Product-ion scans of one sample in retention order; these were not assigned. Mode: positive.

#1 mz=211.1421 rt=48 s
117.0923 100
143.9924 86
168.1586 77
191.1487 55
205.7704 29

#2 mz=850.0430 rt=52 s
319.9333 8
543.9236 5
563.9344 5
655.9556 8
675.9717 13
807.8478 6
808.0027 100
808.9753 9
809.0224 9
850.0482 24

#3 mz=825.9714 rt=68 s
290.8663 17
319.9358 32
337.9008 15
368.7438 24
418.7556 16
463.0944 20
565.9634 16
581.9258 28
693.9179 23
825.9661 100

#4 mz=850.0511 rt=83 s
227.9337 11
245.9445 7
299.9234 8
545.9639 7
675.9770 7
807.8366 7
808.0007 100
808.9963 27
809.9639 7
850.0605 27

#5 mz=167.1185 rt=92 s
120.0880 27
125.9871 20
143.9969 19
162.0101 19
162.9976 12
167.1184 100

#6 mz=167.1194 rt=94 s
84.9631 14
120.0854 13
121.0743 11
139.0897 13
139.1294 16
143.9922 12
151.0990 18
162.0087 14
167.1213 100

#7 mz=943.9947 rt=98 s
185.0755 18
221.0981 12
394.7969 14
404.8948 30
501.8640 10
545.9487 16
553.0984 12
770.6845 11
913.1013 13
943.9938 100

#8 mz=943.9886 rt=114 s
164.9252 36
181.0882 54
267.1198 100
268.1079 43
397.9357 36
530.8109 43
558.5705 40
828.0591 44
909.2076 40
940.9837 70

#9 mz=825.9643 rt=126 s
83.0228 89
181.0876 69
329.9753 71
427.8386 100
470.9265 74
528.7819 73
579.9486 71
600.7408 74
723.7971 76
769.1145 81

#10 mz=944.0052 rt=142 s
219.1107 26
220.1041 32
268.9582 31
321.1956 24
550.9210 23
601.1167 26
737.1409 27
865.8098 27
902.0087 28
944.0065 100

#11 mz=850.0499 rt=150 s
173.9943 7
451.9586 7
523.9501 8
563.9505 8
675.9908 21
807.8544 10
807.9010 9
807.9986 100
809.0081 10
850.0497 39

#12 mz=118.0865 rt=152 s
118.0100 8
118.0672 14
118.0888 100

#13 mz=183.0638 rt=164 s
84.9198 3
97.9688 7
107.1270 3
107.9397 4
141.9656 7
159.9697 31
183.0658 100

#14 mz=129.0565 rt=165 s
101.0447 16
101.0615 100
129.0564 44

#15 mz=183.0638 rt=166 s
127.1191 6
141.9563 11
152.0522 8
155.1110 5
159.9668 23
177.9851 7
178.9666 5
183.0603 100

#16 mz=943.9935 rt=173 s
233.0930 66
246.1380 72
267.0959 91
364.7784 100
432.9189 74
455.2028 71
657.9879 80
678.7355 72
705.9457 71
744.6741 66

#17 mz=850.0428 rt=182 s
319.9361 6
523.9233 5
523.9532 5
563.9763 10
583.9750 5
655.9605 8
675.9931 8
695.9933 9
807.9948 100
809.0117 10

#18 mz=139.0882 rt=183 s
80.9530 4
109.0784 5
111.9691 4
121.0777 18
139.0875 100

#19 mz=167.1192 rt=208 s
77.9128 9
105.0294 34
128.9462 37
139.1192 24
144.0007 79
161.9764 35
162.0016 41
167.1177 100

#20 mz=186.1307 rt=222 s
99.0631 28
145.1011 16
146.1093 28
163.1001 39
163.1185 34
164.1189 27
180.0255 16
181.1277 63
182.0180 21
186.1302 100

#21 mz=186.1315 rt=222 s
91.0025 17
93.0401 33
98.0441 19
123.1048 22
133.9158 28
163.1186 100
164.1169 25
165.1109 20
169.0349 19
181.1254 46

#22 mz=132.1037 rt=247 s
86.0967 17
87.2900 6
132.1048 100

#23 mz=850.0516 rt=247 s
248.9196 6
319.9187 7
359.9398 6
543.9521 8
563.9584 9
675.9825 10
807.8965 5
808.0013 100
808.9925 11
850.0454 32

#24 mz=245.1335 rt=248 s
172.1208 27
189.1402 21
217.9362 9
226.2163 10
226.9942 9
237.8694 9
245.1299 100

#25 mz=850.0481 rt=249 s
245.9370 8
299.9262 8
359.9435 9
563.9653 9
675.9211 8
675.9570 8
807.8924 14
808.0012 100
808.9511 8
809.0023 25

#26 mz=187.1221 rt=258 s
80.9266 20
93.0571 12
163.1125 28
167.1232 22
181.1262 19
187.1246 100

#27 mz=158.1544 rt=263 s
158.0145 14
158.0622 30
158.1559 100

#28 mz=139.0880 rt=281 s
84.9932 3
92.0581 9
93.0709 16
121.0783 20
139.0886 100

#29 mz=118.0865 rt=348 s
115.8551 8
118.0873 100

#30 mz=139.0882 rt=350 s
109.0774 22
121.0588 12
139.0888 100

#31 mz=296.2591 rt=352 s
105.0726 25
121.1010 31
141.1281 38
151.0810 24
156.1444 27
166.1300 37
251.2440 25
257.2459 33
279.2292 100
280.1623 32

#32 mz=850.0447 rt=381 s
204.0660 10
317.9415 14
319.9342 11
429.9395 9
676.0071 16
807.8311 14
807.9128 16
807.9986 100
808.9905 16
850.0480 50

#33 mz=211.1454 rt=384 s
86.1068 100
98.0476 82
120.0925 28
135.0313 31
154.0770 75
155.1531 83
165.1514 78
167.1401 42
168.1401 89
183.1367 34

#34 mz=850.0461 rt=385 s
228.9335 14
247.9369 13
432.9146 17
452.9674 13
543.9669 23
675.9813 24
807.8973 16
807.9957 100
808.9706 16
850.0383 46

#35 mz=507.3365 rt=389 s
85.0287 3
204.0192 6
243.1202 6
261.1001 11
263.8923 7
283.0815 7
293.2122 8
421.2034 6
443.9751 6
507.3308 100

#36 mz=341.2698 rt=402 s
80.9327 11
117.8937 6
134.9724 5
138.9266 5
251.2234 6
331.2132 8
339.1604 13
341.2667 100

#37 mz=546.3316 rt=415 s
263.0450 35
319.0736 11
319.1133 43
375.1711 68
376.1760 20
431.2295 27
487.2954 100
488.2025 9
488.3023 35
489.3092 8

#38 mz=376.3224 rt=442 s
188.0727 5
292.0132 10
356.1804 5
376.3200 100

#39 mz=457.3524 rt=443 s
102.0724 9
272.1699 3
303.2371 9
331.2283 5
366.0460 7
376.8040 5
417.2179 11
423.3318 10
454.5302 3
457.3505 100

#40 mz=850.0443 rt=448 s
230.9022 16
245.9451 21
466.9265 17
543.9717 31
675.9519 16
686.7794 17
807.9286 32
808.0037 100
808.9944 49
850.0463 77

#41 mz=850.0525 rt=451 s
228.9352 12
266.9339 9
329.9388 8
336.9478 8
417.9925 9
431.9576 9
807.8499 14
807.9940 100
808.9965 16
850.0646 22

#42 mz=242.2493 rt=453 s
94.0914 28
111.1022 47
171.0926 78
183.0802 100
239.7598 26

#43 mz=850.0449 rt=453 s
256.7820 14
428.6917 14
451.9430 15
543.9550 15
543.9790 14
675.9655 36
693.9858 14
808.0005 100
809.0097 31
850.0438 40

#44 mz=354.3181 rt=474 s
117.0713 19
178.0602 23
209.1941 33
220.2114 19
301.2543 18
331.9182 19
332.3068 31
349.3101 29
349.3385 23
354.3216 100

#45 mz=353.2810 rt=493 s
130.8345 5
146.1038 6
209.0820 12
222.0480 8
255.2901 5
331.2941 23
333.3163 12
351.2481 28
351.3370 16
353.2834 100

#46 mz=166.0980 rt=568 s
140.1757 8
166.0993 100

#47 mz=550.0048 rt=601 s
113.9652 58
115.9168 40
115.9627 96
117.9634 41
133.9731 100
184.9595 35
360.2953 37
511.1118 34
526.9946 52
527.4913 59

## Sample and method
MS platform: maXis
Run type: blank
Data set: Staphylococcus healthy skin isolates
MassIVE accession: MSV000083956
